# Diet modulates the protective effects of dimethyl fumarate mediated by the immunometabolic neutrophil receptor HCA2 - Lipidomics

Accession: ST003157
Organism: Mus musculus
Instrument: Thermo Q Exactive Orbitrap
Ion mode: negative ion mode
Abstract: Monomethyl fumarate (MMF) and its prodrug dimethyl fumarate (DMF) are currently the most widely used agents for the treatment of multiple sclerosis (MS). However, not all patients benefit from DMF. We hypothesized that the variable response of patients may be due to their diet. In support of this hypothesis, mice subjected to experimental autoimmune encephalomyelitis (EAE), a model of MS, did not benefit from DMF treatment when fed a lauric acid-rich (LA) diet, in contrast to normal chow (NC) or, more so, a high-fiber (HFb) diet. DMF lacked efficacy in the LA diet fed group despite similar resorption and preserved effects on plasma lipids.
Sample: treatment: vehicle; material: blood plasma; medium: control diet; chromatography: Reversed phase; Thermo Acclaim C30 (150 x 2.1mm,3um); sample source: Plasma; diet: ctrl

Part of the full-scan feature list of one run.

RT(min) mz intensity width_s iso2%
10.63 2459.691 8.2e5 14 98
10.69 1590.167 4.3e6 17 51
10.69 1658.156 1.3e6 14 65
10.69 2418.722 7.8e5 14 53
10.75 1614.168 1.1e7 14 58
10.75 1478.873 6.2e6 14 39
10.75 1682.157 2.1e6 18 -
10.75 833.602 1.6e6 17 -
10.75 827.629 1.6e6 14 -
10.75 2400.752 1.1e6 14 -
10.75 2373.739 8.0e5 21 -
10.81 790.541 7.3e6 14 15
10.81 800.546 4.7e6 17 -
10.81 854.525 2.1e6 14 -
10.81 2423.750 1.7e6 14 -
10.81 2449.765 1.2e6 20 -
10.81 801.612 9.7e5 24 -
10.81 1600.130 8.7e5 10 52
10.81 2493.746 8.4e5 26 -
10.81 871.577 8.1e5 20 -
10.87 854.593 4.1e8 20 15
10.87 794.572 3.8e7 20 13
10.87 1664.185 3.7e7 14 58
10.87 2473.765 5.9e6 14 -
10.87 1732.171 5.9e6 16 55
10.87 868.607 4.5e6 17 16
10.87 2541.750 1.9e6 16 -
10.87 844.565 1.7e6 16 35
10.87 1690.198 1.5e6 16 57
10.92 922.580 1.2e7 20 16
10.92 880.607 1.0e7 23 16
10.92 832.552 3.7e6 13 -
10.92 1800.158 1.8e6 16 71
10.97 990.567 2.7e6 13 18
10.97 1452.857 1.3e6 12 -
10.97 748.531 9.3e5 12 -
11.02 887.566 4.4e6 16 17
11.02 853.645 3.3e6 12 -
11.02 1708.173 2.6e6 12 68
11.02 716.524 2.1e6 16 -
11.02 2494.752 9.5e5 16 -
11.07 1640.183 8.0e6 12 82
11.07 2426.769 2.6e6 16 89
11.07 1590.170 8.8e5 22 -
11.13 830.594 6.1e8 19 14
11.13 1616.184 7.9e7 16 51
11.13 770.571 7.1e7 16 12
11.13 2401.767 1.4e7 16 -
11.13 844.607 6.2e6 19 15
11.13 820.563 1.9e6 21 37
11.13 874.617 1.3e6 19 16
11.13 771.518 9.9e5 19 -
11.13 1630.199 9.4e5 13 45
11.13 266.981 7.7e5 13 -
11.18 2469.751 2.5e6 19 -
11.24 898.580 1.3e7 28 17
11.24 1684.172 7.1e6 25 49
11.29 1552.132 4.6e6 15 49
11.29 862.597 1.5e6 18 -
11.29 2337.713 8.8e5 12 -
11.33 766.541 3.8e7 15 13
11.33 834.527 2.1e6 15 15
11.33 1752.159 1.9e6 25 53
11.33 1620.115 1.4e6 12 50
11.38 863.566 3.2e6 12 17
11.38 834.566 2.2e6 15 17
11.38 1466.874 2.0e6 16 39
11.38 1820.146 8.0e5 22 65
11.43 966.568 3.6e6 25 15
11.43 808.552 2.9e6 16 13
11.49 1034.556 2.0e6 19 17
11.49 892.609 1.7e6 19 16
11.49 471.385 1.3e6 14 -
11.49 1102.544 1.2e6 19 19
11.55 1498.902 1.1e6 13 37
11.60 840.614 2.3e6 19 13
11.60 1440.860 1.2e6 16 33
11.60 868.608 1.1e6 19 -
11.60 946.504 1.0e6 12 -
11.65 742.542 2.3e7 12 13
11.65 810.529 3.6e6 12 13
11.65 750.546 1.5e6 17 13
11.65 878.516 1.5e6 12 16
11.65 866.629 1.2e6 17 -
11.65 906.625 8.6e5 17 -
11.70 880.609 1.0e7 17 21
11.70 818.594 4.9e6 17 18
11.70 948.596 1.2e6 17 23
11.70 1554.149 7.6e5 13 42
11.76 856.610 6.2e7 17 15
11.76 924.597 6.2e6 20 16
11.76 796.588 4.9e6 17 11
11.76 992.585 2.9e6 23 19
11.76 864.614 2.1e6 17 -
11.76 1668.218 1.6e6 17 55
11.76 1736.205 1.1e6 17 56
11.83 774.546 1.3e7 14 15
11.83 842.534 1.7e6 14 15
11.83 1060.573 1.5e6 28 16
11.83 841.647 7.6e5 17 12
11.88 784.552 8.6e5 13 12
11.88 1128.560 7.9e5 31 26
11.93 764.584 4.3e6 18 12
11.93 810.568 1.7e6 17 13
11.93 838.599 1.4e6 19 -
11.93 704.562 7.6e5 18 11
11.98 730.578 9.1e5 22 11
12.04 790.600 6.5e6 22 12
12.04 868.610 5.5e6 16 18
12.04 1466.877 7.8e5 14 37
12.08 936.599 8.3e5 16 -
12.20 768.558 1.4e6 14 -
12.20 700.532 8.2e5 16 -
12.25 776.563 9.2e6 17 14
12.25 844.552 1.9e6 14 13
12.25 912.539 1.0e6 14 15
12.25 980.527 7.9e5 14 -
12.35 786.568 9.9e5 18 -
12.39 1480.894 4.8e7 16 39
12.39 750.547 1.8e7 13 12
12.39 844.610 1.7e7 16 14
12.39 1548.880 4.9e6 16 43
12.39 840.616 4.4e6 19 16
12.39 882.626 4.3e6 18 16
12.39 818.535 2.6e6 13 12
12.39 1481.394 2.5e6 13 -
12.39 912.598 1.8e6 21 19
12.39 1616.867 1.4e6 16 43
12.39 784.589 1.4e6 16 10
12.39 802.563 1.3e6 19 -
12.39 1549.381 1.1e6 13 -
12.39 980.586 9.4e5 21 -
12.39 886.522 7.8e5 16 12
12.39 1514.885 7.6e5 13 -
12.60 829.648 3.9e6 18 15
12.69 1454.878 2.2e7 13 37
12.69 1522.864 2.9e6 15 35
12.69 1590.851 9.7e5 15 42
12.75 806.594 1.4e7 18 13
12.75 803.631 3.4e6 16 14
12.75 746.572 1.8e6 18 13
12.75 874.581 1.6e6 16 14
12.75 942.569 9.2e5 16 -
12.81 726.546 4.1e6 16 11
12.81 816.615 2.3e6 19 13
12.86 752.561 8.0e6 13 13
12.86 820.550 1.0e6 16 -
12.91 832.609 7.6e7 19 14
12.91 772.587 7.7e6 19 13
12.91 900.596 7.4e6 23 17
12.91 968.584 3.1e6 26 17
12.91 1620.215 2.5e6 15 56
12.91 1643.270 2.3e6 15 52
12.91 1688.203 1.5e6 19 47
12.91 1756.190 9.9e5 19 55
12.96 855.661 3.7e7 19 16
12.96 923.649 5.3e6 19 18
12.96 795.639 4.7e6 19 14
12.96 1711.257 1.5e6 15 60
12.96 778.577 1.1e6 15 -
12.96 1779.244 1.0e6 19 59
13.02 991.636 2.1e6 22 19
13.02 1036.572 1.7e6 29 21
13.02 1059.624 1.1e6 22 18
13.02 572.433 1.1e6 10 -
13.07 1104.559 1.0e6 32 23
13.18 860.584 1.0e6 16 15
13.18 1480.892 1.0e6 16 73
13.23 858.627 6.0e6 18 16
13.23 728.563 4.0e6 14 11
13.23 796.551 8.0e5 14 14
13.28 829.648 4.4e6 18 14
13.28 882.627 2.1e6 18 22
13.28 926.615 9.9e5 20 16
13.28 800.630 9.2e5 14 15
13.28 897.636 8.8e5 20 15
13.37 744.559 1.8e6 16 -
13.50 852.663 2.8e6 14 17
13.50 806.656 1.3e6 14 16
13.50 842.634 7.7e5 14 29
13.66 862.601 8.5e5 17 15
13.78 836.585 1.3e6 16 -
13.78 890.633 8.3e5 20 -
13.82 843.665 5.0e6 16 15
13.82 911.652 1.1e6 16 15
13.85 1468.895 1.4e7 14 39
13.85 1536.882 2.3e6 14 41
13.85 842.676 2.0e6 11 -
13.85 888.682 1.2e6 11 15
13.85 1604.869 9.4e5 14 43
14.00 778.580 1.3e6 13 15
14.11 817.649 1.0e6 17 13
14.20 802.580 4.5e6 12 16
14.20 870.568 1.0e6 12 16
14.20 846.628 1.0e6 20 14
14.25 838.601 1.5e6 14 16
14.25 892.648 9.7e5 24 -
14.32 872.688 7.6e5 14 17
14.42 529.465 1.2e7 10 8
14.42 780.595 2.8e6 15 12
14.51 843.663 3.4e6 20 14
14.51 846.671 7.9e5 14 -
14.61 804.594 5.3e6 14 -
14.61 872.582 1.3e6 12 17
14.71 846.565 1.2e6 16 -
14.71 1197.613 1.1e6 23 -
14.75 778.576 8.0e6 13 -
14.75 1061.639 2.6e6 23 -
14.80 857.676 1.8e8 14 16
14.80 797.654 2.4e7 14 12
14.80 925.664 2.2e7 18 16
14.80 1670.351 9.3e6 14 58
14.80 1738.338 5.3e6 14 53
14.80 1806.325 2.6e6 14 72
14.80 868.644 2.1e6 17 26
14.80 871.693 1.8e6 14 15
14.80 847.647 1.5e6 18 38
14.80 939.679 1.1e6 18 16
14.80 2551.003 9.2e5 14 -
14.80 2618.986 8.7e5 14 -
14.80 2483.012 8.1e5 12 -
14.80 874.667 7.9e5 14 -
14.83 1482.905 2.7e7 15 38
14.83 993.651 6.1e6 20 17
14.83 1550.892 1.8e6 15 46
14.83 1874.311 1.4e6 14 64
14.83 1170.290 1.2e6 12 -
14.83 1577.129 1.2e6 12 -
14.83 1611.122 1.0e6 12 -
14.83 1942.298 8.1e5 18 63
14.88 1129.626 1.7e6 23 -
14.88 1062.641 1.5e6 23 -
14.88 730.577 1.4e6 15 19
14.88 840.659 7.7e5 12 -
14.95 806.608 8.8e5 28 20
15.00 834.625 2.8e6 19 15
15.00 860.640 1.5e6 26 19
15.09 831.662 3.0e7 18 14
15.09 780.593 1.1e7 14 14
15.09 899.649 5.1e6 18 17
15.09 771.639 4.8e6 18 12
15.09 967.637 2.4e6 18 18
15.09 848.580 1.7e6 14 14
15.09 754.577 1.7e6 15 -
15.09 1035.624 1.4e6 16 19
15.09 1103.611 9.8e5 16 17
15.14 916.568 8.0e5 14 16
15.19 854.675 1.9e7 13 16
15.19 808.669 8.3e6 13 17
15.19 844.646 3.3e6 15 32
15.19 690.606 2.6e6 11 10
15.19 922.662 2.6e6 13 19
15.19 644.600 1.8e6 11 12
15.19 871.664 1.4e6 15 14
15.24 527.448 2.8e6 12 8
15.39 756.594 4.4e6 12 13
15.39 818.633 1.4e6 11 41
15.39 824.582 9.2e5 12 10
15.43 828.661 8.1e6 11 15
15.43 782.654 4.5e6 11 14
15.43 896.647 1.2e6 13 16
15.55 859.690 2.3e6 15 16
15.63 527.449 2.9e7 12 8
15.65 1496.924 1.1e6 13 37
15.71 664.628 1.3e6 13 12
15.71 710.634 9.9e5 13 13
15.74 871.696 1.5e6 16 16
15.89 638.611 2.3e6 11 10
15.89 684.617 1.6e6 14 11
15.96 1049.641 1.9e6 14 18
15.96 1117.628 1.3e6 14 18
15.96 1185.616 9.9e5 14 21
15.96 844.691 9.5e5 9 -
15.96 1253.602 7.7e5 14 21
16.02 845.679 2.1e7 14 15
16.02 913.666 4.5e6 14 17
16.02 785.656 2.7e6 14 13
16.02 981.653 2.5e6 14 17
16.17 808.626 1.8e6 10 16
16.20 842.677 4.8e6 10 17
16.20 796.671 2.2e6 10 17
16.20 910.664 8.4e5 10 20
16.52 692.622 1.2e7 12 12
16.52 646.616 7.3e6 12 11
16.52 682.593 3.8e6 12 33
16.52 709.612 2.7e6 12 11
16.56 758.609 1.8e6 11 32
16.68 652.626 2.6e6 14 11
16.68 698.632 1.9e6 11 13
16.68 656.577 1.1e6 12 31
16.73 666.605 5.7e6 12 12
16.73 620.599 3.4e6 12 11
16.73 808.624 1.2e6 12 -
16.77 859.693 3.6e7 15 16
16.77 927.680 7.6e6 15 17
16.77 799.670 4.4e6 15 14
16.77 995.668 4.2e6 15 17
16.77 1063.655 2.7e6 18 20
16.77 1131.642 2.1e6 18 20
16.77 1199.630 1.4e6 18 21
16.77 1267.616 1.1e6 18 19
16.77 1335.603 7.6e5 19 21
16.89 856.691 1.0e7 8 16
16.89 810.685 4.5e6 8 15
16.89 924.678 1.7e6 8 16
16.89 846.662 1.6e6 10 39
16.89 873.678 9.0e5 10 20
16.96 692.622 8.0e5 10 -
17.24 745.617 4.8e6 11 15
17.30 666.643 2.5e6 11 10
17.30 712.649 2.0e6 11 12
17.30 702.620 8.2e5 11 35
17.37 680.622 4.8e6 10 12
17.37 634.616 3.1e6 10 11
17.37 670.594 1.6e6 10 35
17.37 697.613 1.3e6 12 12
17.44 873.712 1.0e6 17 15
17.77 682.640 8.3e5 9 11
17.93 694.637 1.2e7 10 12
17.93 648.632 7.2e6 10 11
17.93 684.609 3.7e6 10 35
17.93 711.627 2.5e6 10 13
18.34 696.655 8.3e5 12 11
18.38 794.626 1.0e6 12 18
18.50 708.655 1.0e6 13 13
19.62 656.888 7.7e5 80 -
19.67 588.899 1.2e6 70 4
19.67 520.911 9.8e5 71 4
20.12 588.898 8.0e5 16 4
20.53 361.163 7.8e5 97 -
21.75 588.899 8.9e5 14 3
36.74 588.898 2.3e6 9 4
36.74 656.886 1.9e6 9 5
36.74 724.873 1.9e6 9 4
36.74 520.910 1.8e6 9 3
36.74 792.860 1.6e6 9 6
36.74 860.848 1.2e6 9 -
36.74 928.836 1.1e6 9 -
36.74 996.823 9.7e5 9 8
36.74 602.914 8.1e5 10 -
36.74 670.901 8.0e5 9 3
36.74 1064.811 8.0e5 9 -
36.74 738.889 7.9e5 9 -
36.74 806.876 7.6e5 9 -
